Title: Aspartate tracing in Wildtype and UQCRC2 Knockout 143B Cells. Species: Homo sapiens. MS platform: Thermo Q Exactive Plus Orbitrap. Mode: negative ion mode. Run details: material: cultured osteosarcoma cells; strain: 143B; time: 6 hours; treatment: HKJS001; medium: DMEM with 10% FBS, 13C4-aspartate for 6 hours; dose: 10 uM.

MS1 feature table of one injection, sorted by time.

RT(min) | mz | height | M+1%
6.53 | 173.956 | 7.1e4 | -
6.53 | 96.976 | 5.9e4 | -
6.53 | 174.061 | 5.0e4 | -
6.53 | 143.045 | 4.4e4 | -
6.53 | 201.048 | 3.9e4 | -
6.53 | 108.020 | 3.9e4 | -
6.53 | 78.965 | 3.8e4 | -
6.53 | 132.866 | 3.6e4 | -
6.53 | 242.872 | 3.4e4 | -
6.53 | 191.107 | 2.4e4 | -
6.54 | 327.159 | 1.0e5 | -
6.56 | 255.132 | 1.5e5 | 10
6.56 | 206.046 | 1.3e5 | -
6.56 | 377.142 | 6.3e4 | -
6.56 | 289.070 | 4.8e4 | -
6.56 | 144.055 | 4.7e4 | -
6.56 | 367.139 | 4.1e4 | -
6.56 | 99.924 | 4.1e4 | -
6.56 | 259.129 | 4.1e4 | -
6.56 | 156.065 | 3.7e4 | -
6.56 | 140.964 | 3.7e4 | -
6.56 | 156.943 | 3.6e4 | -
6.56 | 296.073 | 3.1e4 | -
6.56 | 215.092 | 2.9e4 | -
6.56 | 198.113 | 2.9e4 | -
6.56 | 164.107 | 2.4e4 | -
6.56 | 291.066 | 2.3e4 | -
6.58 | 118.040 | 6.9e4 | -
6.58 | 122.966 | 4.1e4 | -
6.58 | 214.054 | 3.9e4 | -
6.58 | 201.076 | 3.3e4 | -
6.58 | 113.096 | 2.6e4 | -
6.61 | 157.128 | 7.2e4 | -
6.61 | 116.074 | 2.8e4 | -
6.61 | 116.066 | 2.8e4 | -
6.61 | 228.931 | 2.5e4 | -
6.63 | 109.039 | 1.9e5 | -
6.63 | 83.024 | 1.3e5 | -
6.63 | 91.029 | 7.8e4 | -
6.63 | 148.050 | 6.9e4 | -
6.63 | 134.035 | 6.1e4 | -
6.63 | 92.024 | 5.2e4 | -
6.63 | 162.958 | 4.9e4 | -
6.63 | 136.050 | 4.8e4 | -
6.63 | 161.008 | 4.6e4 | -
6.63 | 150.066 | 3.9e4 | -
6.63 | 290.037 | 3.6e4 | -
6.63 | 204.912 | 3.6e4 | -
6.63 | 114.934 | 3.4e4 | -
6.63 | 146.071 | 2.8e4 | -
6.63 | 125.034 | 2.7e4 | -
6.63 | 179.055 | 2.4e4 | -
6.63 | 141.018 | 2.3e4 | -
6.65 | 132.055 | 1.7e5 | -
6.65 | 108.044 | 4.2e4 | -
6.65 | 186.077 | 3.5e4 | -
6.65 | 120.044 | 3.3e4 | -
6.65 | 189.076 | 3.0e4 | -
6.66 | 240.870 | 6.5e4 | -
6.68 | 98.023 | 1.9e5 | -
6.68 | 157.128 | 6.9e4 | -
6.68 | 152.995 | 5.2e4 | -
6.68 | 145.013 | 2.7e4 | -
6.68 | 153.054 | 2.7e4 | -
6.68 | 93.000 | 2.6e4 | -
6.68 | 142.094 | 2.5e4 | -
6.68 | 179.070 | 2.4e4 | -
6.68 | 195.102 | 2.3e4 | -
6.68 | 253.117 | 3.3e4 | -
6.70 | 157.116 | 6.4e4 | -
6.70 | 131.034 | 5.8e4 | -
6.70 | 211.169 | 3.5e4 | -
6.70 | 130.058 | 2.8e4 | -
6.70 | 186.121 | 2.4e4 | -
6.70 | 102.063 | 2.3e4 | -
6.73 | 125.898 | 3.1e4 | -
6.73 | 201.149 | 2.5e4 | -
6.73 | 112.998 | 2.4e4 | -
6.73 | 167.053 | 2.3e4 | -
6.73 | 115.002 | 2.3e4 | -
6.75 | 114.935 | 5.1e4 | -
6.75 | 108.020 | 3.9e4 | -
6.75 | 115.058 | 3.7e4 | -
6.75 | 162.039 | 3.4e4 | -
6.75 | 172.045 | 2.9e4 | -
6.75 | 251.101 | 2.7e4 | -
6.75 | 150.055 | 2.7e4 | -
6.75 | 152.034 | 2.3e4 | -
6.75 | 105.054 | 2.3e4 | -
6.78 | 206.066 | 1.3e5 | -
6.78 | 325.143 | 4.6e4 | 16
6.80 | 139.006 | 8.7e4 | -
6.80 | 187.107 | 5.1e4 | -
6.80 | 125.899 | 4.2e4 | -
6.80 | 150.066 | 4.0e4 | -
6.80 | 105.044 | 3.4e4 | -
6.80 | 124.050 | 2.8e4 | -
6.80 | 282.084 | 2.8e4 | -
6.80 | 116.933 | 2.6e4 | -
6.80 | 283.280 | 2.3e4 | -
6.80 | 323.986 | 2.3e4 | -
6.82 | 157.128 | 7.4e4 | -
6.82 | 152.070 | 3.6e4 | -
6.82 | 144.065 | 3.4e4 | -
6.82 | 178.086 | 2.8e4 | -
6.82 | 189.076 | 2.6e4 | -
6.82 | 186.084 | 2.3e4 | -
6.83 | 317.111 | 2.3e4 | -
6.85 | 115.039 | 2.2e5 | -
6.85 | 81.044 | 4.7e4 | -
6.85 | 125.898 | 4.2e4 | -
6.85 | 137.939 | 3.1e4 | -
6.85 | 198.149 | 3.0e4 | -
6.85 | 198.077 | 2.9e4 | -
6.85 | 133.086 | 2.8e4 | -
6.85 | 134.060 | 2.3e4 | -
6.87 | 157.115 | 7.3e4 | -
6.87 | 152.001 | 5.7e4 | -
6.87 | 132.866 | 2.3e4 | -
6.90 | 317.099 | 2.7e4 | -
6.90 | 156.110 | 2.3e4 | -
6.92 | 369.109 | 1.0e5 | -
6.92 | 391.092 | 3.9e4 | -
6.92 | 114.935 | 3.6e4 | -
6.92 | 427.085 | 2.9e4 | -
6.92 | 215.092 | 2.7e4 | -
6.92 | 248.053 | 2.4e4 | -
6.92 | 150.055 | 2.3e4 | -
6.94 | 107.049 | 1.3e5 | -
6.94 | 140.070 | 9.6e4 | -
6.94 | 139.006 | 8.6e4 | -
6.94 | 108.020 | 3.6e4 | -
6.94 | 196.064 | 2.9e4 | -
6.95 | 253.996 | 2.7e4 | -
6.97 | 218.022 | 1.3e5 | -
6.97 | 119.049 | 9.6e4 | -
6.97 | 168.077 | 6.6e4 | -
6.97 | 308.057 | 6.3e4 | -
6.97 | 259.129 | 5.2e4 | -
6.97 | 184.097 | 3.2e4 | -
6.97 | 156.138 | 2.6e4 | -
6.97 | 115.002 | 2.5e4 | -
6.97 | 564.183 | 7.2e4 | 49
6.97 | 586.178 | 5.0e4 | -
6.97 | 598.134 | 3.8e4 | -
6.97 | 432.008 | 2.5e4 | -
6.99 | 101.023 | 2.2e5 | -
6.99 | 405.104 | 1.7e5 | 21
6.99 | 130.094 | 1.5e5 | -
6.99 | 145.050 | 1.2e5 | -
6.99 | 300.025 | 8.1e4 | -
6.99 | 417.060 | 6.2e4 | 26
6.99 | 336.898 | 6.1e4 | -
6.99 | 208.934 | 4.2e4 | -
6.99 | 356.028 | 3.1e4 | -
6.99 | 201.076 | 2.9e4 | -
6.99 | 127.896 | 2.8e4 | -
6.99 | 126.091 | 2.7e4 | -
6.99 | 238.025 | 2.4e4 | -
7.00 | 594.211 | 1.3e5 | 33
7.00 | 491.988 | 2.3e4 | -
7.02 | 265.044 | 1.7e5 | -
7.02 | 163.039 | 1.5e5 | -
7.02 | 220.046 | 1.2e5 | -
7.02 | 131.034 | 7.2e4 | -
7.02 | 136.050 | 6.2e4 | -
7.02 | 107.043 | 4.6e4 | -
7.02 | 272.883 | 4.0e4 | -
7.02 | 82.040 | 3.7e4 | -
7.02 | 313.931 | 3.3e4 | -
7.02 | 108.020 | 3.1e4 | -
7.02 | 120.044 | 3.0e4 | -
7.02 | 599.133 | 2.8e4 | -
7.02 | 315.999 | 2.6e4 | -
7.02 | 136.075 | 2.6e4 | -
7.02 | 421.078 | 1.1e5 | 18
7.04 | 232.924 | 1.2e5 | -
7.04 | 406.902 | 6.3e4 | -
7.04 | 125.899 | 4.6e4 | -
7.04 | 235.953 | 3.4e4 | -
7.04 | 602.242 | 3.3e4 | -
7.04 | 181.062 | 2.9e4 | -
7.04 | 511.113 | 2.7e4 | -
7.04 | 361.140 | 2.6e4 | -
7.04 | 142.094 | 2.6e4 | -
7.04 | 403.555 | 2.5e4 | -
7.04 | 246.057 | 2.4e4 | -
7.04 | 333.012 | 2.3e4 | -
7.07 | 157.128 | 7.4e4 | -
7.07 | 203.051 | 7.3e4 | -
7.07 | 105.934 | 6.1e4 | -
7.07 | 355.033 | 6.1e4 | -
7.07 | 140.034 | 2.5e4 | -
7.07 | 369.098 | 2.4e4 | -
7.07 | 319.968 | 2.3e4 | -
7.07 | 105.054 | 2.3e4 | -
7.07 | 423.102 | 3.4e4 | 32
7.09 | 157.115 | 7.6e4 | -
7.09 | 108.020 | 4.3e4 | -
7.09 | 222.043 | 3.9e4 | -
